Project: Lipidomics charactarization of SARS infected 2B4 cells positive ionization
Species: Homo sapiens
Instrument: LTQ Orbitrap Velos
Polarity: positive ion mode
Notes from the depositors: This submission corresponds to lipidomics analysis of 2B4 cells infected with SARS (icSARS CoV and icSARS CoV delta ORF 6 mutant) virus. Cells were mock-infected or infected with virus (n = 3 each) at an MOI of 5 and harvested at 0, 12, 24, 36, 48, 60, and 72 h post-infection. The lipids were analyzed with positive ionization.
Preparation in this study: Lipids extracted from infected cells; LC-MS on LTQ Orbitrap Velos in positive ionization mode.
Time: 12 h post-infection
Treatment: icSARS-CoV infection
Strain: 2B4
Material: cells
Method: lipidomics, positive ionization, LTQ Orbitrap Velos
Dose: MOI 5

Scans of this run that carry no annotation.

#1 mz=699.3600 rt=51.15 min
  305.3450 | 95
  306.3566 | 45
  323.2779 | 675
  324.2752 | 175
  325.3176 | 405
  339.9385 | 76
  341.0727 | 59
  341.9570 | 135
  682.1949 | 1000
  682.9619 | 35

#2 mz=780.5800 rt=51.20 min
  364.2518 | 343
  388.3188 | 101
  390.2974 | 221
  392.3006 | 232
  393.3058 | 287
  394.3001 | 143
  417.3357 | 208
  418.3306 | 127
  639.6208 | 1000
  762.6159 | 206

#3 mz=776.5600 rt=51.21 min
  184.0380 | 303
  185.0300 | 32
  385.2747 | 358
  387.3043 | 49
  390.2739 | 129
  392.3110 | 1000
  591.5968 | 80
  635.5825 | 74
  733.5464 | 174
  758.5992 | 161

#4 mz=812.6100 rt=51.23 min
  184.0154 | 1000
  185.0020 | 78
  627.5714 | 893
  628.5846 | 48
  752.5739 | 217
  753.5679 | 125
  794.6804 | 56

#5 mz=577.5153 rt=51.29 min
  135.0307 | 95
  237.1710 | 140
  239.1623 | 576
  247.1903 | 252
  265.2030 | 1000
  321.2388 | 267
  503.5042 | 233
  521.3599 | 387
  559.5347 | 151
  569.0315 | 94

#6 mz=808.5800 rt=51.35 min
  183.9852 | 1000
  391.3246 | 31
  625.4811 | 66
  628.5671 | 127
  646.6170 | 65
  667.5821 | 78
  749.5246 | 357
  790.6923 | 31

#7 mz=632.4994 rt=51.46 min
  293.2321 | 121
  341.3076 | 150
  347.2636 | 133
  447.2003 | 276
  503.2406 | 1000
  558.6977 | 139
  559.3954 | 320
  577.3958 | 348
  614.7728 | 314
  615.5076 | 543

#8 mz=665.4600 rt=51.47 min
  552.3555 | 58
  553.3312 | 119
  608.5198 | 248
  609.4095 | 1000
  610.1008 | 39

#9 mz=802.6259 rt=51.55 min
  183.9946 | 1000
  184.9920 | 41
  418.2961 | 80
  603.5591 | 107
  617.5577 | 53
  661.5635 | 48
  759.5452 | 161
  784.6358 | 37

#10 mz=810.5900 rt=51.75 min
  184.0156 | 1000
  184.9866 | 34
  625.5430 | 98
  627.5732 | 131
  669.6076 | 34
  750.5704 | 74
  751.5571 | 688

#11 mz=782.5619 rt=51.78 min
  184.0164 | 773
  390.2997 | 38
  391.3157 | 37
  392.3110 | 60
  393.2925 | 87
  394.2797 | 45
  599.5389 | 166
  627.5970 | 125
  641.6185 | 368
  723.5299 | 1000

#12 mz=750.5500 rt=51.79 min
  184.0325 | 81
  359.2545 | 104
  361.2656 | 178
  364.2597 | 1000
  387.2875 | 469
  390.2875 | 688
  392.2783 | 364
  609.5880 | 167
  707.5478 | 50
  732.5665 | 318

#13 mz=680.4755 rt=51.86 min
  184.1437 | 55
  311.3549 | 36
  568.4233 | 74
  623.4468 | 142
  624.3886 | 1000
  644.6639 | 43
  662.4894 | 407
  663.5095 | 188
  671.0940 | 32
  671.9503 | 47

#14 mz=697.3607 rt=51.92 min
  305.3055 | 193
  323.2821 | 1000
  339.9930 | 252
  641.5994 | 77
  680.2623 | 918

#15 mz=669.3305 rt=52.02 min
  277.3059 | 103
  295.2574 | 960
  311.2457 | 98
  339.9330 | 342
  595.5142 | 101
  612.5356 | 89
  613.4380 | 643
  650.7405 | 242
  651.7525 | 1000
  652.4466 | 834

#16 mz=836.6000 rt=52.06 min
  184.0204 | 347
  651.5709 | 1000
  776.5868 | 44
  777.5815 | 116

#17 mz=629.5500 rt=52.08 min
  267.2937 | 45
  271.1902 | 102
  289.2127 | 52
  341.2913 | 1000
  342.2889 | 470
  343.2798 | 269
  345.2671 | 239
  377.3179 | 48
  573.4696 | 41
  611.5471 | 60

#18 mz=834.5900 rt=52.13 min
  183.9960 | 1000
  649.5822 | 256
  693.6136 | 51
  747.5218 | 177
  748.4875 | 36
  774.6709 | 63
  775.5698 | 234
  776.6786 | 100
  816.7626 | 46
  817.6827 | 45

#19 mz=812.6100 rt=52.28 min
  184.0181 | 563
  184.9929 | 47
  207.9106 | 31
  627.5783 | 1000
  725.5685 | 36
  752.5788 | 105
  753.5532 | 84

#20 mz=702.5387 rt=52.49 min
  339.2549 | 259
  364.2234 | 1000
  364.8410 | 50
  390.2810 | 33
  392.2811 | 41
  684.5558 | 152

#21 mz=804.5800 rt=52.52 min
  184.0060 | 125
  385.2599 | 307
  420.2872 | 1000
  420.9158 | 40
  605.5846 | 146
  663.6109 | 44
  760.5692 | 32
  761.5721 | 35
  786.6158 | 140

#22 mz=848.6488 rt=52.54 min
  183.9864 | 1000
  549.5956 | 49
  575.5016 | 33
  577.5593 | 44
  649.6321 | 35
  663.6534 | 112
  707.6262 | 901
  747.5914 | 65
  788.5975 | 82
  789.5914 | 65

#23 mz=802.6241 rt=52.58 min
  184.0210 | 1000
  185.0043 | 43
  414.2644 | 46
  603.5609 | 54
  661.5896 | 58
  679.5787 | 42
  759.5692 | 465
  760.5583 | 102

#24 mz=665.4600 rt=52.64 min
  552.3960 | 51
  553.3791 | 125
  608.4833 | 228
  609.4444 | 1000
  610.1274 | 49

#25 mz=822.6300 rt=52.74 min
  184.0034 | 1000
  184.9477 | 33
  526.3013 | 36
  637.6042 | 42
  681.6033 | 804
  682.2279 | 33
  763.5957 | 200

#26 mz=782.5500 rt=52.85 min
  184.0473 | 311
  390.2980 | 86
  391.3141 | 61
  392.2942 | 150
  393.3022 | 203
  394.2856 | 103
  599.5139 | 67
  641.6167 | 1000
  723.5345 | 392
  764.6420 | 60

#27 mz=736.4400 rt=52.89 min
  184.0313 | 1000
  185.0058 | 235
  186.0254 | 69
  294.2489 | 60
  321.9804 | 192
  361.3699 | 102
  362.3711 | 286
  379.3836 | 318
  380.3681 | 902
  719.2955 | 553

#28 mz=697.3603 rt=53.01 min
  305.2531 | 164
  323.2937 | 1000
  339.9865 | 208
  641.5045 | 276
  679.6017 | 130
  680.3350 | 704

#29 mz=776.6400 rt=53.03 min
  184.0208 | 1000
  185.0185 | 225
  186.0151 | 63
  385.2610 | 151
  390.2589 | 59
  392.2938 | 409
  733.5307 | 42
  758.5770 | 87

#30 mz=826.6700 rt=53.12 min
  184.0147 | 260
  184.9845 | 32
  627.5656 | 1000
  641.6786 | 34
  646.6401 | 38
  685.6537 | 110
  767.5897 | 75
  783.5738 | 108
  784.5646 | 41
  808.6899 | 207

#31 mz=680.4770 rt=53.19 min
  184.0770 | 60
  309.2561 | 46
  311.3779 | 64
  567.5630 | 42
  568.4270 | 133
  623.4489 | 149
  624.4502 | 1000
  630.7383 | 42
  662.5519 | 409
  663.4976 | 174

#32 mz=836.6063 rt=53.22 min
  184.0096 | 343
  651.5656 | 1000
  652.5134 | 46
  653.5794 | 46
  695.6285 | 233
  776.6154 | 562
  777.6202 | 551
  778.6954 | 40

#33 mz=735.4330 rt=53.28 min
  184.0156 | 647
  185.0153 | 92
  321.9799 | 228
  361.3492 | 317
  379.3573 | 1000
  718.3462 | 446

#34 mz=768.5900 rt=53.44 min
  184.0113 | 195
  377.2791 | 44
  392.2567 | 120
  406.2889 | 32
  627.5376 | 1000
  628.1904 | 46
  709.5284 | 88

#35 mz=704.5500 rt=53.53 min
  184.0280 | 175
  313.2573 | 199
  341.2924 | 32
  364.2563 | 133
  365.3222 | 31
  392.2713 | 1000
  392.9547 | 40
  563.5591 | 32
  686.5813 | 186

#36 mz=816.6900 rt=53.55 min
  184.0087 | 1000
  184.9896 | 213
  185.9907 | 133
  631.5983 | 320
  757.6051 | 80
  798.7224 | 233

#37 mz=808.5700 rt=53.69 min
  184.0461 | 1000
  420.3522 | 237
  421.3555 | 404
  422.3405 | 218
  447.3454 | 182
  628.6594 | 838
  646.6789 | 333
  667.6736 | 842
  749.5684 | 548
  790.6554 | 166

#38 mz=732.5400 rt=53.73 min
  184.0073 | 710
  339.2839 | 78
  340.2644 | 123
  341.2838 | 61
  365.2842 | 42
  392.2676 | 288
  393.2872 | 493
  394.2931 | 296
  591.5836 | 1000
  714.5507 | 164

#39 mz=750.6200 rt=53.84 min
  184.0130 | 1000
  184.9984 | 312
  185.9993 | 145
  361.2341 | 113
  364.2343 | 662
  387.2704 | 329
  390.2405 | 500
  392.2607 | 228
  609.5175 | 112
  732.5179 | 231

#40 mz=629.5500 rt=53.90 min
  295.2263 | 219
  313.2465 | 569
  341.3107 | 618
  342.3020 | 310
  343.2865 | 179
  345.2657 | 161
  387.3004 | 758
  389.3017 | 872
  611.5753 | 1000
  612.6511 | 259

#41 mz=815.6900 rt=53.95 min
  184.0250 | 1000
  185.0173 | 237
  186.0214 | 63
  630.5825 | 56
  796.7538 | 97
  797.7289 | 232

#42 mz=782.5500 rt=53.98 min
  184.0067 | 140
  420.3372 | 104
  421.3133 | 156
  422.3279 | 84
  602.5970 | 1000
  604.6198 | 114
  620.6007 | 423
  641.5930 | 180
  723.5075 | 195
  764.6227 | 69

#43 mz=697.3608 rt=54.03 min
  305.2905 | 183
  323.2966 | 1000
  339.9951 | 234
  641.4946 | 112
  679.4310 | 132
  680.3370 | 825

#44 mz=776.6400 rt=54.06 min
  184.0398 | 1000
  185.0260 | 241
  186.0220 | 79
  385.2867 | 160
  390.2701 | 75
  392.3262 | 473
  591.6096 | 39
  652.6716 | 129
  733.5671 | 33
  758.6072 | 87

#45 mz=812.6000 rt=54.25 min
  184.0142 | 475
  184.9452 | 42
  605.6097 | 33
  627.5615 | 1000
  671.6073 | 79
  725.5534 | 43
  752.5735 | 118
  753.5574 | 134
  794.7294 | 43

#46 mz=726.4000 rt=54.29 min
  333.3181 | 93
  334.3265 | 232
  339.9644 | 187
  340.9553 | 61
  351.3268 | 357
  352.3400 | 1000
  364.2324 | 98
  365.2189 | 39
  708.7603 | 138
  709.3776 | 644

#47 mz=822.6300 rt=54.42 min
  184.0351 | 1000
  549.5002 | 62
  551.5479 | 69
  637.5557 | 92
  681.5947 | 953
  763.5927 | 456
  764.6246 | 80
  779.6074 | 382
  780.5718 | 80
  805.6229 | 46

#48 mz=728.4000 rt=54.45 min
  334.3261 | 212
  339.2386 | 89
  341.9538 | 173
  351.3112 | 302
  352.3306 | 854
  353.3311 | 232
  354.3274 | 205
  390.2659 | 439
  392.2647 | 252
  711.2072 | 1000

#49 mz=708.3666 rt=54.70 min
  184.0721 | 1000
  185.0758 | 261
  186.0764 | 132
  266.2836 | 40

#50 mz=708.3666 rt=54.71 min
  184.0168 | 1000
  185.0175 | 410
  186.0443 | 145
  266.3112 | 73
  565.6625 | 87
  566.6681 | 83
  567.5760 | 757
  652.5154 | 68
  690.5829 | 135
  691.4858 | 93

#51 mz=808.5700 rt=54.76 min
  183.9905 | 268
  363.2547 | 50
  421.3097 | 43
  446.3356 | 241
  628.6065 | 422
  630.6407 | 43
  646.6309 | 165
  667.5920 | 1000
  749.5230 | 208
  790.7349 | 54

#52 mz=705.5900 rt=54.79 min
  184.0050 | 1000
  184.9716 | 56
  365.2863 | 35
  392.2799 | 101
  393.2895 | 124
  564.5873 | 35
  579.4419 | 35
  687.5997 | 138

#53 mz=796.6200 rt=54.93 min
  184.0359 | 941
  184.9048 | 59
  523.5196 | 37
  616.7638 | 40
  655.6125 | 1000
  736.6560 | 44
  737.6003 | 659
  738.6801 | 40
  753.6042 | 183
  779.5195 | 59

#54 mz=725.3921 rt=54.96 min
  333.3895 | 264
  340.0250 | 201
  351.3572 | 1000
  707.5885 | 86
  708.3994 | 570

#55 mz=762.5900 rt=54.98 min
  184.0160 | 1000
  185.0085 | 179
  186.0052 | 67
  577.5425 | 157

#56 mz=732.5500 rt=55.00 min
  183.9899 | 1000
  392.2711 | 74
  393.2723 | 124
  394.2751 | 77
  591.5735 | 359
  714.6266 | 45

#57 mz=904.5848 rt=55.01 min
  184.0336 | 300
  577.5027 | 287
  603.5895 | 559
  605.5490 | 1000
  763.8758 | 254
  768.5405 | 681
  782.9394 | 392
  886.7295 | 386
  887.8103 | 711
  904.5933 | 942

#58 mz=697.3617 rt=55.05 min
  305.2730 | 179
  323.2798 | 1000
  339.9669 | 246
  573.5891 | 32
  641.4988 | 111
  679.6296 | 243
  680.3536 | 706

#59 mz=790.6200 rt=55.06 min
  184.0371 | 713
  185.0204 | 100
  186.0105 | 31
  605.5757 | 1000
  606.2415 | 33
  649.5550 | 91

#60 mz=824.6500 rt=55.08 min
  184.0027 | 253
  683.6038 | 1000
  684.2319 | 38

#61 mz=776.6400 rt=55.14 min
  184.0395 | 713
  185.0271 | 187
  385.2918 | 360
  390.3096 | 179
  392.3226 | 1000
  591.6026 | 207
  634.6434 | 87
  635.6602 | 780
  652.6429 | 100
  758.6075 | 178

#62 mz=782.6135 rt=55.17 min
  146.9809 | 79
  184.0724 | 1000
  363.2874 | 141
  391.3185 | 180
  392.2903 | 40
  420.3213 | 36
  577.5162 | 35
  599.4977 | 59

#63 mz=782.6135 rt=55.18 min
  184.0306 | 385
  363.2847 | 206
  391.3237 | 362
  392.2870 | 1000
  420.3358 | 812
  599.5316 | 130
  602.6421 | 103
  641.6211 | 388
  723.5488 | 792
  764.6293 | 252

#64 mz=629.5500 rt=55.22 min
  264.2194 | 105
  271.1838 | 118
  289.2257 | 85
  313.2272 | 109
  341.2894 | 1000
  342.2693 | 433
  343.2800 | 239
  345.2409 | 304
  610.6342 | 104
  611.6221 | 435

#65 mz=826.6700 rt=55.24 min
  184.0100 | 245
  627.5613 | 409
  683.6628 | 44
  684.6542 | 65
  685.6171 | 1000
  686.2662 | 44

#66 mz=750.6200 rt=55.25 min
  184.0725 | 1000
  185.0761 | 264
  186.0770 | 107
  371.0446 | 169
  372.0476 | 60
  387.2873 | 94

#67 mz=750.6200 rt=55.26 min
  184.0234 | 460
  361.2427 | 165
  364.2468 | 1000
  371.0165 | 409
  372.0189 | 155
  387.2690 | 438
  390.2541 | 672
  392.2878 | 325
  609.5720 | 181
  732.5541 | 321

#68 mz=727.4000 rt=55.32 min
  333.3805 | 175
  335.3848 | 174
  351.3111 | 842
  352.3602 | 377
  353.3398 | 539
  364.3212 | 187
  365.2590 | 174
  668.5985 | 175
  709.8667 | 391
  710.4859 | 1000

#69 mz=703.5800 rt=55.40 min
  184.0497 | 1000
  339.3049 | 83
  340.2783 | 91
  364.2590 | 374
  365.2625 | 304
  685.6066 | 254

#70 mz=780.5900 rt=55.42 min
  184.0363 | 83
  361.2619 | 210
  389.3145 | 370
  392.3071 | 869
  393.2909 | 88
  394.3083 | 42
  420.3332 | 1000
  639.5999 | 400
  721.5386 | 121
  762.6348 | 261

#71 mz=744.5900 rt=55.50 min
  184.0344 | 1000
  339.2579 | 55
  378.2735 | 86
  392.2631 | 141
  406.3041 | 243
  420.3216 | 72
  504.3489 | 69
  603.5435 | 998
  604.1476 | 44
  726.5830 | 95

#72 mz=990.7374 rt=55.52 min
  579.6680 | 130
  648.7494 | 241
  772.4417 | 125
  788.8679 | 131
  828.7037 | 110
  854.6191 | 223
  905.6287 | 114
  944.8015 | 117
  972.8345 | 1000
  973.8464 | 321

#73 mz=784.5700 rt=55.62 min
  184.0329 | 1000
  184.8839 | 66
  392.2904 | 110
  393.2796 | 114
  421.3374 | 87
  622.6527 | 68
  643.6308 | 557
  724.5838 | 162
  725.5459 | 393
  766.6388 | 76

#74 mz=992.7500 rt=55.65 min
  383.7843 | 126
  484.8727 | 126
  635.6852 | 235
  663.7387 | 138
  668.7852 | 456
  747.9659 | 121
  856.5380 | 434
  907.6508 | 116
  974.8602 | 674
  975.8810 | 1000

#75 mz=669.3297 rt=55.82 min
  277.2768 | 139
  283.2569 | 121
  295.2779 | 821
  311.2148 | 116
  339.9625 | 268
  557.4332 | 76
  613.4571 | 1000
  650.6642 | 750
  651.5881 | 594
  652.2841 | 1000

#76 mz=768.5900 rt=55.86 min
  184.0302 | 182
  627.5452 | 1000
  628.1523 | 46
  709.5261 | 113
  725.5504 | 31

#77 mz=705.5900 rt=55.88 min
  184.0009 | 1000
  184.9405 | 69
  392.2681 | 44
  393.2517 | 63
  564.4886 | 39
  579.3958 | 104
  687.6035 | 121

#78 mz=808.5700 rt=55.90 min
  184.0248 | 599
  389.2968 | 339
  392.2827 | 504
  417.3318 | 276
  420.3176 | 1000
  446.3385 | 116
  628.6444 | 194
  667.6129 | 402
  749.5378 | 392
  790.6101 | 248

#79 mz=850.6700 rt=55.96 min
  184.0724 | 1000
  850.6700 | 305

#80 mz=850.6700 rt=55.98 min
  184.0099 | 325
  551.5400 | 78
  577.5417 | 112
  651.5583 | 169
  709.6315 | 1000
  782.5753 | 33
  790.6395 | 113
  791.6597 | 119

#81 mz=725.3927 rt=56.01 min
  333.2972 | 240
  339.9524 | 181
  351.2886 | 1000
  361.2319 | 49
  362.2130 | 65
  364.2109 | 214
  365.1972 | 174
  666.5556 | 74
  707.7000 | 138
  708.3619 | 479

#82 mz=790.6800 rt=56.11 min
  184.0081 | 1000
  184.9825 | 133
  605.5770 | 317
  649.5502 | 44
  772.6962 | 63

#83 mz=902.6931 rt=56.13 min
  184.0017 | 1000
  592.5122 | 129
  603.6149 | 138
  719.6061 | 34
  766.6150 | 36
  782.5006 | 49
  885.6921 | 57

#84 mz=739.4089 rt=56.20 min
  265.2843 | 33
  339.9598 | 197
  347.3058 | 283
  365.3401 | 1000
  378.3205 | 36
  379.2953 | 34
  603.5358 | 67
  721.7393 | 106
  722.3863 | 464

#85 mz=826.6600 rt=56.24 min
  184.0108 | 744
  627.5507 | 1000
  641.5588 | 47
  684.7271 | 34
  685.6481 | 581
  725.4863 | 37
  766.6780 | 34
  767.5639 | 79
  768.5817 | 33
  826.6666 | 46

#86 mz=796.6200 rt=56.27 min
  183.9713 | 930
  392.2404 | 149
  405.3629 | 66
  459.2044 | 69
  523.4490 | 65
  616.5974 | 516
  618.6978 | 59
  634.6083 | 206
  655.5395 | 1000
  737.5415 | 671

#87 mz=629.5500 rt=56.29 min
  264.2374 | 193
  265.2195 | 68
  271.2188 | 84
  289.2194 | 74
  341.2923 | 1000
  342.3044 | 414
  343.2982 | 243
  345.2619 | 236
  611.6202 | 74
  612.6282 | 61

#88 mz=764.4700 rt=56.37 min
  103.9294 | 31
  146.9810 | 46
  184.0723 | 1000
  185.0759 | 183
  186.0772 | 121
  322.3474 | 36
  640.5930 | 119

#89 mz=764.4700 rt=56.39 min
  184.0130 | 650
  185.0213 | 168
  321.9952 | 208
  389.3769 | 127
  390.4080 | 388
  407.4174 | 312
  408.4152 | 1000
  623.5110 | 205
  640.6226 | 110
  747.2776 | 470

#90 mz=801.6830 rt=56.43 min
  183.9875 | 1000
  184.9940 | 110
  661.6190 | 56
  759.5535 | 51
  783.6719 | 35
  784.7077 | 157

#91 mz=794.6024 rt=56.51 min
  184.0045 | 1000
  434.3300 | 58
  523.5585 | 47
  526.3802 | 35
  614.6624 | 47
  653.5582 | 951
  670.6096 | 69
  735.5353 | 344
  736.5770 | 32
  776.5356 | 36

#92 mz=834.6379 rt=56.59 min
  184.0045 | 48
  361.2468 | 139
  474.3424 | 1000
  475.0162 | 38
  693.6331 | 49
  816.6445 | 120

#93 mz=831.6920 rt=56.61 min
  184.0207 | 1000
  184.9823 | 51
  669.6993 | 234
  705.5955 | 36
  772.5512 | 36
  773.5980 | 33
  788.6772 | 30
  813.7043 | 347

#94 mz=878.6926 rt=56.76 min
  184.0211 | 1000
  184.9925 | 35
  577.5538 | 55
  579.6207 | 52
  592.4663 | 52
  605.6357 | 62
  737.6583 | 101
  761.7277 | 36

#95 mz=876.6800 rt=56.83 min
  183.9935 | 1000
  526.3759 | 31
  575.6031 | 31
  577.5161 | 443
  603.5339 | 206
  691.7691 | 102
  735.6834 | 160
  817.6924 | 71
  841.7612 | 31
  859.8595 | 82

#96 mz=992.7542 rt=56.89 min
  635.7227 | 42
  663.8373 | 54
  668.6688 | 1000
  723.4764 | 39
  830.6790 | 375
  856.5420 | 112
  857.5396 | 44
  957.5520 | 54
  974.7419 | 159
  975.8511 | 127

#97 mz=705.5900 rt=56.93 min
  184.0053 | 1000
  185.0076 | 53
  392.3325 | 35
  393.3477 | 35
  564.5768 | 31
  579.3714 | 219
  687.6168 | 110

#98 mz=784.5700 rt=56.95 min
  184.0242 | 718
  390.2860 | 928
  392.2800 | 1000
  393.3222 | 367
  395.3505 | 285
  446.3550 | 559
  643.6411 | 191
  724.5403 | 151
  725.5476 | 321
  766.6325 | 396

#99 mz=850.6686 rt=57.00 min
  184.0724 | 301
  850.6702 | 1000

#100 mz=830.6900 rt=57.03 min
  184.0268 | 1000
  185.0125 | 133
  631.6631 | 51
  645.6862 | 49
  668.6831 | 234
  689.6926 | 91
  771.6558 | 106
  787.6347 | 141
  788.6490 | 51
  812.7333 | 222
